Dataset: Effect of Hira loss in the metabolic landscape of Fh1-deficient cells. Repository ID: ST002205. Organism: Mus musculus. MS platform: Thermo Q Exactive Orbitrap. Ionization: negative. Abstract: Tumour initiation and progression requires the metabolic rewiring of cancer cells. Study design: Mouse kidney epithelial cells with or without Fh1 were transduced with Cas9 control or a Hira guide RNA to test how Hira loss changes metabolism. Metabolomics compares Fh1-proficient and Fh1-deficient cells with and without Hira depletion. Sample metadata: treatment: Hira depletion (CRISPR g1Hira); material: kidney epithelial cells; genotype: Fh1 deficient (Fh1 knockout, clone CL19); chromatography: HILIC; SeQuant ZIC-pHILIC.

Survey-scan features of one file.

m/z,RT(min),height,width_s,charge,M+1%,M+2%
127.040,12.27,8.2e4,13,-,-,-
239.060,12.31,1.5e5,272,-,-,-
129.092,12.33,8.5e5,55,-,-,-
485.070,12.33,2.3e5,7,-,-,-
144.054,12.33,1.5e5,6,-,-,-
107.934,12.33,1.3e5,278,-,-,-
681.024,12.33,1.1e5,8,-,-,-
194.083,12.33,7.8e4,278,-,-,-
271.105,12.35,6.4e5,8,1,12,-
480.983,12.35,3.0e5,17,-,-,-
96.973,12.35,2.9e5,16,-,-,-
583.048,12.35,1.6e5,7,-,-,-
72.280,12.35,1.1e5,8,-,-,-
84.009,12.37,1.0e6,415,-,-,-
282.021,12.37,5.1e5,7,2,20,-
663.026,12.37,1.7e5,10,-,-,-
144.067,12.37,1.7e5,274,-,-,-
252.925,12.37,1.4e5,14,-,-,-
141.264,12.37,1.2e5,8,-,-,-
587.031,12.37,1.0e5,7,-,-,-
403.999,12.39,1.8e5,8,-,-,-
125.900,12.39,1.8e5,16,-,-,-
94.038,12.39,9.6e4,271,-,-,-
164.083,12.41,8.0e4,36,-,-,-
363.126,12.45,1.7e5,60,-,-,-
268.998,12.45,1.4e5,12,-,-,-
198.992,12.45,1.4e5,65,-,-,-
259.013,12.45,7.9e4,10,-,-,-
129.033,12.47,4.0e5,7,-,-,-
80.965,12.47,3.2e5,5,-,-,-
96.973,12.47,2.5e5,28,-,-,-
219.171,12.47,1.7e5,15,-,-,-
234.969,12.47,1.3e5,59,-,-,-
97.029,12.47,8.6e4,269,-,-,-
197.895,12.49,5.6e5,60,-,-,-
184.002,12.49,4.7e5,10,-,-,-
273.014,12.49,3.8e5,8,-,-,-
273.004,12.49,2.3e5,8,-,-,-
96.977,12.49,1.2e5,16,-,-,-
370.991,12.49,1.0e5,9,-,-,-
